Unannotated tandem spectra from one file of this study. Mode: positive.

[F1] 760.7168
m/z	Relative intensity
89.0604	26
184.0742	999
185.0773	36

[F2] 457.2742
m/z	Relative intensity
184.0742	999

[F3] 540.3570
m/z	Relative intensity
89.0603	26
184.0742	999
185.0775	34

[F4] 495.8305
m/z	Relative intensity
84.9605	96
85.1022	856
87.0449	999
177.1132	938
233.1910	68
284.2678	83
476.3015	23

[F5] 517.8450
m/z	Relative intensity
89.0603	26
184.0741	999
185.0774	34

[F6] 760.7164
m/z	Relative intensity
89.0603	26
184.0741	999
185.0774	34

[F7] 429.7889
m/z	Relative intensity
89.0604	26
184.0741	999
185.0774	37

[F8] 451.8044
m/z	Relative intensity
89.0604	26
184.0741	999
185.0774	37

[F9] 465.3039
m/z	Relative intensity
89.0604	26
184.0741	999
185.0774	37

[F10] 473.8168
m/z	Relative intensity
57.0708	643
85.1021	121
86.0972	255
87.0443	174
89.0604	999
102.1284	666
133.0868	673
177.1131	174
186.0790	138
233.1904	24
277.2180	182
339.2912	50

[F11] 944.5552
m/z	Relative intensity
89.0604	26
184.0741	999
185.0774	37
782.5711	22

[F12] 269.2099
m/z	Relative intensity
86.0972	250
87.0447	175
89.0604	999
95.0863	28
133.0866	648
165.0917	34
177.1129	173

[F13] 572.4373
m/z	Relative intensity
84.9606	113
87.0996	28
109.1025	52
141.1647	21
166.0958	24
278.2227	34
311.2911	48
313.2761	50
339.2916	415
361.2752	171
401.2906	68
445.3180	566
478.3345	55
489.3445	999
534.3715	221
564.3540	358
564.8541	112

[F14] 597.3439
m/z	Relative intensity
58.0671	25
83.0863	59
85.0657	201
95.0864	55
102.1284	999
146.9830	154
165.0920	42
184.1404	36
186.0791	197
357.1494	218
385.2753	59
401.2910	32
445.3179	124
469.3648	27
520.3281	66
534.3726	54
542.3416	98
542.8389	37
564.3532	84

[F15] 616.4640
m/z	Relative intensity
89.0604	27
184.0742	999
185.0776	37

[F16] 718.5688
m/z	Relative intensity
57.0707	622
87.0448	168
89.0603	999
104.1077	61
133.0867	675
177.1132	180
277.2177	178
283.2639	224
605.5524	103

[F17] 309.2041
m/z	Relative intensity
81.0706	292
83.0862	999
103.1312	152
121.0659	29

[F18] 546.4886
m/z	Relative intensity
83.0862	353
84.9607	63
135.1175	20
277.2184	999
311.2717	45
446.3197	29
489.3459	622
533.3716	895

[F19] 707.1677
m/z	Relative intensity
87.0445	724
277.2184	851
283.2646	999
496.3430	43
703.5790	34

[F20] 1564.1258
m/z	Relative intensity
104.1077	90
133.0869	999
277.2186	287
283.2642	340
1516.1350	634
1564.1412	268

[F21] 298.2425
m/z	Relative intensity
89.0604	24
184.0741	999
185.0773	38

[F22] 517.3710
m/z	Relative intensity
87.0448	680
277.2179	783
278.2253	28
283.2640	999
284.2662	76
362.2787	22
496.3424	36
504.3470	38

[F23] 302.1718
m/z	Relative intensity
57.0710	528
71.0655	31
89.0603	999
102.1286	400
112.0899	181
133.0872	345

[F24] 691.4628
m/z	Relative intensity
87.0448	156
89.0603	999
133.0868	644
165.0919	32
177.1133	166
277.2179	180
283.2640	229

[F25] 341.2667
m/z	Relative intensity
95.0866	588
97.1016	106
104.1078	999
134.0909	62
165.0918	464
278.2220	26

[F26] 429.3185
m/z	Relative intensity
87.0448	999
95.0866	233
134.0909	24
165.0918	183
277.2176	929
309.2820	21

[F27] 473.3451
m/z	Relative intensity
87.0448	814
95.0866	190
277.2176	757
283.2641	999

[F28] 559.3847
m/z	Relative intensity
87.0448	814
177.1134	777
277.2176	757
283.2641	999

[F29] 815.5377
m/z	Relative intensity
89.0604	24
184.0741	999
185.0776	37
782.5714	22

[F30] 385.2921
m/z	Relative intensity
87.0447	998
95.0865	222
134.0921	21
165.0919	182
277.2177	999
278.2212	49

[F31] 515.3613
m/z	Relative intensity
87.0447	181
89.0604	999
133.0868	632
165.0919	33
177.1134	165
277.2177	182
283.2643	212
469.3655	21

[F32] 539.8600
m/z	Relative intensity
89.0604	24
184.0741	999
185.0775	37

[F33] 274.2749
m/z	Relative intensity
89.0604	23
184.0741	999
185.0771	34

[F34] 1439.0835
m/z	Relative intensity
87.0447	158
89.0604	999
133.0868	659
165.0921	41
177.1134	158
277.2180	184
283.2643	220
469.3662	23

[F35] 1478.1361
m/z	Relative intensity
89.0603	23
184.0741	999
185.0773	34
782.5708	22

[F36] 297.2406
m/z	Relative intensity
87.0447	940
95.0864	262
134.0913	51
277.2180	999
278.2198	68

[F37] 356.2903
m/z	Relative intensity
89.0604	22
184.0741	999
185.0773	37

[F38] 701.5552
m/z	Relative intensity
89.0605	999
133.0868	678
165.0917	34
177.1135	161
283.2641	207
368.4259	191

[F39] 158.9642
m/z	Relative intensity
57.0708	689
71.0861	266
81.0704	20
83.0862	62
85.1019	150
86.0973	281
87.0449	156
89.0604	999
95.0866	41
102.1283	877
104.1079	72
133.0868	649
146.9830	135

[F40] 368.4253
m/z	Relative intensity
87.0449	156
89.0604	999
133.0868	649
165.0921	32
184.1401	46
277.2180	159
368.4265	228

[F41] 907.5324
m/z	Relative intensity
89.0604	22
184.0741	999
185.0775	37
782.5703	22

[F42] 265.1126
m/z	Relative intensity
80.9486	757
82.9457	150
90.9771	999
96.9225	241
98.9198	65
106.9514	112
112.8963	45
150.0148	32
158.9653	223
216.9246	223
218.9217	51
232.8985	63

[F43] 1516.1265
m/z	Relative intensity
89.0604	22
184.0740	999
185.0775	36

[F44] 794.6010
m/z	Relative intensity
87.0448	170
89.0604	999
133.0867	649
165.0928	38
177.1133	174
277.2177	170
283.2645	209
368.4257	201
469.3657	23

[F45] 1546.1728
m/z	Relative intensity
89.0603	22
102.1284	20
184.0741	999
185.0775	37
782.5706	23

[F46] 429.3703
m/z	Relative intensity
87.0447	163
89.0603	999
133.0868	667
165.0917	30
177.1130	168
277.2183	159
283.2643	206
368.4258	172

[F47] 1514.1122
m/z	Relative intensity
184.0741	999
185.0774	37

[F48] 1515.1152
m/z	Relative intensity
184.0741	999
185.0774	37

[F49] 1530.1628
m/z	Relative intensity
102.1284	21
184.0741	999
185.0774	37
782.5709	23

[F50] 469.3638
m/z	Relative intensity
89.0604	21
184.0741	999
185.0775	36

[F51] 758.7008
m/z	Relative intensity
89.0604	999
133.0868	669
165.0921	36
177.1136	160
283.2641	209
368.4267	173
469.3674	24

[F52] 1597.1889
m/z	Relative intensity
89.0604	22
102.1284	21
184.0741	999
185.0774	37
782.5698	23

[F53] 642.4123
m/z	Relative intensity
89.0604	999
133.0868	642
165.0922	35
177.1132	162

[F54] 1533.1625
m/z	Relative intensity
89.0605	22
102.1284	22
184.0741	999
185.0773	36
782.5703	24

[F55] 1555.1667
m/z	Relative intensity
85.1018	154
87.0449	148
102.1285	920
146.9828	144
357.1492	189
542.3420	89
723.4905	113
732.5560	167
754.5254	229
759.5768	145
768.5870	91
780.5562	443
782.5710	999
786.6026	366
797.5315	169
804.5572	258
808.5871	456
810.6015	345
841.5573	82
1516.1356	339
1520.1699	272
1546.1840	227

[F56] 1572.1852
m/z	Relative intensity
184.0741	999
185.0773	36

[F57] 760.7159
m/z	Relative intensity
89.0605	22
184.0741	999
185.0773	33

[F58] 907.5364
m/z	Relative intensity
71.0862	252
86.0973	263
87.0449	149
102.1285	948
133.0868	581
177.1133	156
277.2181	148
357.1492	187
489.3447	189
533.3715	235
577.3976	256
621.4230	270
665.4490	297
709.4781	285
732.5590	154
753.5038	323
780.5562	414
781.1992	202
782.5702	999
788.6169	175
804.5552	284
808.5862	426

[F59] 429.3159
m/z	Relative intensity
89.0604	22
102.1284	26
184.0741	999
185.0775	34

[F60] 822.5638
m/z	Relative intensity
89.0604	999
133.0870	629
165.0920	33
177.1135	173
283.2638	210
804.5565	163

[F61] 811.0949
m/z	Relative intensity
81.0315	234
84.9606	41
87.0447	999
87.1003	57
184.1854	96
277.2176	985
311.2721	65
364.2628	131
368.4263	438
385.2753	414
469.3665	139
478.3317	59
578.5214	89
625.3984	279
652.5444	76
681.4827	42
713.4525	94
718.5763	109
743.4640	33
747.6089	193
762.5951	268
789.6225	550

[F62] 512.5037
m/z	Relative intensity
87.0447	147
89.0604	999
133.0869	660
165.0917	29
177.1132	156
277.2182	120
283.2645	243

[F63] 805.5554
m/z	Relative intensity
89.0604	22
102.1284	31
184.0742	999
185.0776	37
782.5706	32
